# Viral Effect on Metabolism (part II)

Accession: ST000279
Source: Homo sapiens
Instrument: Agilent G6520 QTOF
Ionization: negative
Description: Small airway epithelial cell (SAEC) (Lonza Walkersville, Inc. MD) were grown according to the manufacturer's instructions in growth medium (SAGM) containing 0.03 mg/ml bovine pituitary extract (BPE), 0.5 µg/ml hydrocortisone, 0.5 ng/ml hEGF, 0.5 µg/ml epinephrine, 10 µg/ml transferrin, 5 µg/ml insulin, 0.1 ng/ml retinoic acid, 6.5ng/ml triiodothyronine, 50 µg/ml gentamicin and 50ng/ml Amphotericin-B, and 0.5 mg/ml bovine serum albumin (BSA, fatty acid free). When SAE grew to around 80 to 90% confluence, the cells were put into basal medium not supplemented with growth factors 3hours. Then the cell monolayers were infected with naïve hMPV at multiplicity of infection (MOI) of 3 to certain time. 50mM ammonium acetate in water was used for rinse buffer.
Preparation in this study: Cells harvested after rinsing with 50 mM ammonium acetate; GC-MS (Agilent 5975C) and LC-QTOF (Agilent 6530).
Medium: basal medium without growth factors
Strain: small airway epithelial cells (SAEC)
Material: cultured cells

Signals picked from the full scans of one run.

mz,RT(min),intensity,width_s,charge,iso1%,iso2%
232.925,17.48,6.2e3,75,-,-,-
249.022,17.49,2.8e3,66,-,-,-
487.282,17.49,2.6e3,79,-,-,-
489.289,17.51,2.6e3,64,-,-,-
196.995,17.59,2.8e3,83,-,-,-
194.940,17.59,2.6e3,25,-,-,-
247.052,17.68,3.5e3,18,-,-,-
195.049,17.73,2.8e3,10,-,-,-
275.018,17.74,2.6e5,11,1,7,2
551.040,17.74,2.0e4,8,1,15,6
312.974,17.74,1.2e4,11,1,12,11
573.022,17.74,5.0e3,9,1,17,-
257.008,17.74,3.0e3,11,-,-,-
588.995,17.74,2.8e3,8,1,19,-
296.999,17.76,2.3e4,11,1,8,-
316.974,17.76,3.7e3,12,1,15,-
245.007,17.81,4.4e3,10,-,-,-
303.012,17.81,3.5e3,11,-,-,-
157.015,17.83,2.9e3,10,-,-,-
1018.092,17.86,2.9e3,10,1,45,-
642.001,17.91,3.7e3,13,-,-,-
745.073,17.93,3.8e3,11,1,22,-
657.975,17.93,2.8e3,13,-,-,-
753.060,17.93,2.6e3,10,2,60,-
820.045,17.93,2.5e3,12,1,40,-
742.067,17.94,3.3e5,12,1,26,6
764.049,17.94,2.6e4,13,1,29,8
309.506,17.94,1.8e4,13,2,22,-
780.023,17.94,1.3e4,14,1,27,14
134.044,17.94,3.4e3,11,-,-,-
620.019,17.96,8.5e4,12,1,20,5
197.040,17.96,7.3e4,10,-,-,-
85.030,17.96,4.8e3,10,-,-,-
300.013,17.96,3.1e3,10,-,-,-
340.019,17.96,2.6e3,11,1,18,-
191.020,17.98,5.6e5,11,1,7,-
173.009,17.98,6.1e4,11,1,7,-
129.020,17.98,1.6e4,11,1,7,-
343.018,17.98,1.5e4,11,1,12,-
111.009,17.98,1.5e4,11,-,-,-
154.998,17.98,1.1e4,9,-,-,-
147.030,17.98,8.8e3,11,-,-,-
116.026,17.98,8.7e3,11,-,-,-
294.992,17.98,5.6e3,11,1,17,-
254.008,17.98,3.8e3,11,-,-,-
956.063,17.98,2.6e3,9,1,29,82
117.019,17.99,1.6e4,14,1,5,-
193.030,17.99,9.3e3,9,-,-,-
213.002,17.99,6.3e3,11,-,-,-
228.974,17.99,4.0e3,11,-,-,-
214.997,18.01,1.1e4,11,-,-,-
928.061,18.09,4.2e3,13,1,29,12
448.026,18.09,2.9e3,18,-,-,-
288.959,18.19,4.5e3,16,-,-,-
408.932,18.21,1.1e4,11,1,9,12
340.941,18.21,4.3e3,5,-,-,-
594.925,18.21,3.2e3,9,1,20,14
414.945,18.21,2.9e3,9,-,-,-
184.986,18.23,2.9e5,12,1,4,2
370.978,18.23,1.3e5,8,1,8,3
392.959,18.23,2.0e4,10,1,8,-
226.942,18.23,1.8e4,10,1,9,14
222.941,18.23,1.0e4,15,-,-,-
394.925,18.23,8.9e3,10,1,14,10
96.970,18.23,7.5e3,12,-,-,-
578.951,18.23,6.7e3,8,1,13,-
262.962,18.23,4.9e3,9,1,8,-
166.975,18.23,3.6e3,11,-,-,-
789.207,18.23,2.5e3,8,1,32,-
78.960,18.24,3.1e3,14,-,-,-
430.914,18.24,2.8e3,13,-,-,-
206.968,18.26,2.1e4,15,1,6,-
377.026,18.29,4.2e3,8,-,-,-
253.072,18.34,2.7e3,47,-,-,-
247.051,18.39,3.5e3,17,-,-,-
249.026,18.46,2.8e3,7,-,-,-
249.024,18.48,2.9e3,51,-,-,-
476.335,18.49,4.9e3,245,-,-,-
194.941,18.49,2.7e3,24,-,-,-
253.068,18.51,2.9e3,12,-,-,-
365.229,18.51,2.6e3,71,1,26,-
390.045,18.53,6.2e3,11,1,17,-
463.289,18.53,2.5e3,17,-,-,-
450.314,18.54,3.2e3,264,-,-,-
78.960,18.68,5.4e3,11,-,-,-
166.975,18.69,1.2e4,11,1,7,7
167.021,18.69,3.1e3,20,-,-,-
594.003,18.74,3.7e3,7,1,24,-
158.926,18.78,3.3e3,11,-,-,-
426.022,18.79,4.2e5,10,1,13,3
448.002,18.79,2.5e4,12,1,17,5
441.040,18.79,1.3e4,11,-,-,-
463.976,18.79,1.2e4,12,1,17,-
503.998,18.79,1.1e4,10,1,19,8
853.051,18.79,8.2e3,8,1,28,7
346.055,18.81,6.2e3,11,-,-,-
408.011,18.83,3.4e3,13,-,-,-
408.281,19.04,6.0e3,258,-,-,-
253.071,19.21,3.1e3,6,-,-,-
120.037,19.34,3.0e3,311,-,-,-
360.970,19.36,1.4e4,11,1,9,-
338.988,19.38,1.2e5,10,1,8,3
376.943,19.38,7.9e3,10,1,8,11
398.954,19.38,4.5e3,10,-,-,-
247.052,19.46,3.1e3,9,1,20,-
424.561,19.46,2.7e3,14,2,41,-
472.987,19.48,3.7e3,8,-,-,-
247.050,19.48,3.6e3,55,-,-,-
850.128,19.48,3.5e3,10,1,38,-
249.027,19.49,3.0e3,43,-,-,-
442.015,19.59,2.3e4,12,1,16,4
332.017,19.59,4.8e3,12,2,24,-
665.040,19.61,1.1e4,11,1,23,7
422.533,19.61,5.0e3,12,1,30,-
808.118,19.63,3.7e5,10,1,28,11
403.555,19.63,2.4e5,12,2,30,-
433.538,19.63,1.1e4,12,2,35,-
414.546,19.63,1.1e4,12,2,30,-
388.543,19.63,7.9e3,13,2,26,-
673.061,19.63,3.6e3,12,1,24,-
336.028,19.63,2.8e3,12,-,-,-
868.055,19.63,2.7e3,13,1,33,26
407.546,19.63,2.7e3,10,-,-,-
344.035,19.63,2.6e3,8,-,-,-
830.099,19.64,2.6e4,12,1,31,19
846.073,19.64,1.4e4,12,1,31,20
134.047,19.64,1.1e4,12,1,9,-
760.076,19.64,5.5e3,11,1,30,-
728.150,19.64,3.9e3,12,1,34,15
852.080,19.64,3.1e3,11,1,31,22
408.017,19.66,3.0e3,10,-,-,-
461.054,19.66,2.6e3,12,-,-,-
776.105,19.68,3.1e4,11,1,29,20
814.064,19.68,2.8e3,12,-,-,-
387.549,19.69,2.1e4,12,2,31,-
527.993,19.69,1.7e4,10,1,13,-
798.088,19.69,4.5e3,11,1,30,-
380.543,19.69,4.3e3,11,-,-,-
758.062,19.73,4.8e3,11,1,30,-
378.527,19.73,3.8e3,10,1,36,-
744.082,19.76,4.8e4,11,1,26,8
782.039,19.76,3.3e3,11,1,33,-
371.538,19.79,1.9e4,10,2,28,-
422.984,19.79,5.0e3,6,1,12,-
766.095,19.81,7.2e3,15,1,30,-
318.262,19.81,4.5e3,274,-,-,-
636.014,19.84,2.6e3,11,-,-,-
382.548,19.86,6.3e3,25,2,41,-
456.992,19.88,8.8e3,10,1,14,-
338.996,19.93,3.5e3,12,-,-,-
365.231,20.06,2.6e3,51,-,-,-
414.541,20.08,2.8e3,10,2,35,-
426.021,20.09,5.8e3,12,1,17,-
276.223,20.14,4.5e3,288,1,14,-
473.281,20.14,2.8e3,36,-,-,-
247.052,20.18,3.7e3,50,-,-,-
184.986,20.23,3.5e3,10,-,-,-
638.030,20.33,3.6e3,121,-,-,-
249.025,20.33,3.0e3,49,-,-,-
982.994,20.38,3.0e4,4,1,19,-
1040.038,20.38,9.7e3,4,1,22,-
996.010,20.38,8.4e3,4,1,27,-
1176.235,20.38,8.2e3,4,1,38,-
955.973,20.38,6.5e3,4,-,-,-
120.038,20.38,4.4e3,22,-,-,-
967.997,20.38,3.5e3,5,-,-,-
406.542,20.49,1.5e4,11,2,32,-
527.965,20.59,1.7e4,16,-,-,-
426.021,20.59,1.4e4,17,1,17,5
505.987,20.63,1.3e5,16,1,14,4
543.942,20.64,8.2e3,16,1,18,11
158.926,20.64,2.7e3,16,-,-,-
528.966,20.66,3.1e3,15,-,-,-
210.919,20.76,2.6e3,8,-,-,-
502.950,20.86,8.4e3,13,-,-,-
350.999,20.86,3.6e3,13,-,-,-
473.279,21.03,2.9e3,53,-,-,-
521.982,21.44,5.0e4,12,1,13,5
559.936,21.44,4.0e3,12,1,15,-
499.950,21.44,3.2e3,8,-,-,-
442.016,21.46,7.3e3,12,1,15,-
543.959,21.48,7.6e3,13,1,25,9
505.989,21.69,2.8e3,10,1,24,-
210.919,22.06,3.1e3,31,-,-,-
549.977,22.18,2.8e3,12,1,17,-
247.051,22.28,4.1e3,106,-,-,-
138.938,22.39,2.6e3,308,-,-,-
210.918,22.51,3.6e3,48,-,-,-
253.070,22.81,4.0e3,223,-,-,-
325.020,22.93,2.6e3,216,1,23,-
257.925,22.99,2.7e3,347,-,-,-
247.051,23.16,4.3e3,63,-,-,-
249.027,23.21,3.1e3,172,-,-,-
337.898,23.37,4.2e3,294,-,-,-
137.937,23.64,2.8e3,322,-,-,-
336.898,23.74,1.4e4,303,-,-,-
208.935,23.76,3.4e3,264,-,-,-
356.994,23.81,3.0e3,279,1,26,-
258.921,23.87,9.3e3,363,-,-,-
286.912,23.91,3.7e3,277,-,-,-
116.962,23.94,3.4e3,421,-,-,-
338.896,24.02,3.1e3,282,-,-,-
396.864,24.04,6.4e3,255,-,-,-
474.841,24.26,3.5e3,159,-,-,-
325.021,24.31,2.7e3,76,-,-,-
210.919,24.37,3.9e3,108,-,-,-
982.994,24.49,2.9e4,4,1,22,-
1040.038,24.49,9.2e3,4,1,26,-
996.010,24.49,8.2e3,4,1,23,-
1176.236,24.49,7.8e3,4,1,39,-
955.972,24.49,6.1e3,4,-,-,-
186.975,24.54,4.5e3,359,-,-,-
335.902,24.56,4.3e3,263,-,-,-
352.857,24.81,3.8e3,240,-,-,-
249.027,24.82,3.6e3,160,-,-,-
194.940,24.84,5.4e3,415,-,-,-
232.925,25.04,3.0e4,343,-,-,-
234.923,25.04,4.7e3,322,1,13,-
233.925,25.14,5.1e3,313,-,-,-
345.014,25.44,3.5e3,258,-,-,-
274.881,25.46,3.5e3,269,-,-,-
192.904,25.74,2.5e3,353,-,-,-
292.891,25.81,1.7e4,266,-,-,-
293.891,25.94,3.8e3,248,-,-,-
310.902,25.97,7.9e3,258,-,-,-
214.914,26.06,2.8e3,268,-,-,-
210.918,26.09,4.0e3,127,-,-,-
370.868,26.24,4.5e3,218,-,-,-
249.027,26.24,3.3e3,26,-,-,-
294.890,26.29,3.4e3,265,-,-,-
247.051,26.37,4.9e3,184,-,-,-
330.998,26.37,4.1e3,264,-,-,-
312.987,26.41,5.1e3,296,-,-,-
172.958,26.54,1.2e5,423,-,-,-
136.937,26.54,2.0e4,382,-,-,-
173.958,26.54,1.3e4,385,-,-,-
155.947,26.54,8.3e3,373,-,-,-
154.948,26.56,7.4e4,382,-,-,-
156.947,26.57,6.9e3,372,-,-,-
174.956,26.61,1.1e4,398,1,7,-
271.032,26.72,8.3e3,256,1,24,15
286.049,26.74,3.4e3,255,-,-,-
196.996,26.76,4.8e3,274,-,-,-
291.103,26.77,2.7e3,12,-,-,-
232.180,26.77,2.6e3,50,-,-,-
318.263,26.79,6.1e3,44,1,26,-
275.222,26.81,4.1e4,44,1,16,2
230.989,26.81,8.5e3,59,-,-,-
416.270,26.82,9.8e3,94,1,34,-
459.311,26.82,7.6e3,71,-,-,-
315.254,26.82,6.3e3,11,1,23,-
609.353,26.82,6.2e3,47,-,-,-
450.314,26.82,5.0e3,51,-,-,-
423.278,26.82,3.6e3,44,-,-,-
624.407,26.82,3.3e3,49,-,-,-
433.297,26.84,5.5e4,49,1,29,-
607.384,26.84,8.3e3,133,1,44,-
473.284,26.84,4.5e3,65,-,-,-
477.326,26.84,3.4e3,45,-,-,-
407.281,26.86,3.3e4,45,1,28,9
581.369,26.86,1.8e4,60,1,37,-
591.337,26.86,6.0e3,52,-,-,-
174.060,26.86,5.4e3,186,-,-,-
487.286,26.86,3.7e3,62,1,49,-
460.306,26.86,3.0e3,82,-,-,-
390.255,26.87,1.2e4,52,-,-,-
449.292,26.87,8.8e3,60,-,-,-
476.336,26.87,8.0e3,47,-,-,-
235.183,26.87,7.2e3,27,-,-,-
599.379,26.87,6.5e3,53,1,35,-
583.345,26.87,4.2e3,57,-,-,-
475.303,26.87,3.8e3,108,-,-,-
625.395,26.87,2.8e3,74,-,-,-
261.129,26.87,2.6e3,161,-,-,-
280.985,26.89,1.1e4,16,-,-,-
447.276,26.89,7.3e3,75,-,-,-
364.239,26.89,4.2e3,49,-,-,-
592.334,26.89,3.7e3,61,1,51,-
489.297,26.89,3.5e3,56,-,-,-
418.254,26.89,3.2e3,147,-,-,-
301.237,26.89,3.0e3,42,-,-,-
435.286,26.91,8.6e3,57,-,-,-
448.269,26.91,4.0e3,126,-,-,-
445.290,26.91,2.8e3,44,-,-,-
635.364,26.91,2.6e3,29,-,-,-
436.282,26.91,2.5e3,49,-,-,-
330.985,26.92,1.2e4,10,1,12,-
461.294,26.92,6.8e3,57,1,42,81
755.458,26.92,4.0e3,109,1,54,-
347.213,26.92,3.5e3,80,-,-,-
419.276,26.92,3.4e3,32,-,-,-
287.224,26.92,2.9e3,42,-,-,-
307.161,26.92,2.9e3,7,-,-,-
610.351,26.92,2.7e3,51,-,-,-
394.977,26.94,7.8e3,12,-,-,-
365.229,26.94,5.1e3,64,-,-,-
380.977,26.96,5.7e3,13,-,-,-
444.973,26.96,4.9e3,10,-,-,-
304.172,26.96,3.8e3,96,-,-,-
192.071,26.96,2.8e3,160,-,-,-
430.975,26.99,3.3e3,11,-,-,-
544.966,26.99,2.8e3,8,-,-,-
265.150,27.01,2.6e5,10,1,14,6
414.254,27.01,4.6e3,157,-,-,-
439.114,27.01,3.6e3,9,-,-,-
594.962,27.01,3.0e3,11,-,-,-
504.238,27.01,2.7e3,10,-,-,-
494.970,27.01,2.5e3,9,-,-,-
565.325,27.02,3.2e3,63,-,-,-
281.251,27.04,1.1e4,13,1,21,-
293.181,27.09,1.3e5,8,1,16,6
391.250,27.09,4.3e3,74,-,-,-
248.975,27.11,1.1e5,26,1,3,-
311.170,27.11,4.7e3,10,1,28,-
325.186,27.12,5.9e3,9,1,22,-
321.212,27.14,3.3e4,7,1,18,7
254.023,27.16,3.0e3,212,-,-,-
262.077,27.21,2.9e3,226,-,-,-
369.103,27.26,2.6e3,210,-,-,-
334.146,27.26,2.6e3,109,-,-,-
345.003,27.32,2.5e3,50,-,-,-
263.106,27.36,2.5e3,37,-,-,-
291.103,27.46,3.7e3,256,-,-,-
417.269,27.52,2.7e3,91,-,-,-
120.038,27.67,3.3e3,7,-,-,-
271.080,27.79,3.9e3,133,-,-,-
225.079,27.79,2.6e3,17,-,-,-
263.044,28.12,2.7e3,17,-,-,-
132.998,28.39,3.2e3,262,-,-,-
286.102,28.66,3.1e3,110,-,-,-
249.025,29.26,6.6e3,10,-,-,-
982.992,29.36,5.0e4,4,1,20,3
996.011,29.36,1.4e4,5,-,-,-
1040.039,29.36,1.2e4,5,1,28,-
1176.235,29.36,9.7e3,5,1,39,-
955.972,29.36,8.9e3,4,1,18,35
940.002,29.36,5.9e3,4,-,-,-
337.235,29.36,2.8e3,330,-,-,-
327.017,29.91,2.9e3,174,-,-,-
263.044,30.12,2.9e3,77,-,-,-
394.975,30.21,3.1e3,131,-,-,-
380.976,30.29,2.6e3,207,-,-,-
263.044,30.79,2.9e3,11,-,-,-
249.029,30.92,7.9e3,18,-,-,-
263.041,30.97,2.8e3,6,-,-,-
249.026,30.99,7.6e3,222,-,-,-
263.044,31.11,3.0e3,16,-,-,-
263.043,31.27,3.1e3,46,-,-,-
327.016,31.37,2.7e3,184,-,-,-
249.026,31.41,7.9e3,32,-,-,-
330.987,31.81,3.4e3,167,-,-,-
263.044,32.26,2.7e3,23,-,-,-
171.139,32.41,3.3e3,355,-,-,-
263.042,32.46,3.1e3,31,-,-,-
261.058,32.76,2.9e3,156,-,-,-
230.991,32.92,3.6e3,73,-,-,-
263.040,33.02,2.9e3,9,-,-,-
230.991,33.62,4.0e3,65,-,-,-
330.985,33.66,3.0e3,12,-,-,-
263.043,34.11,3.2e3,100,-,-,-
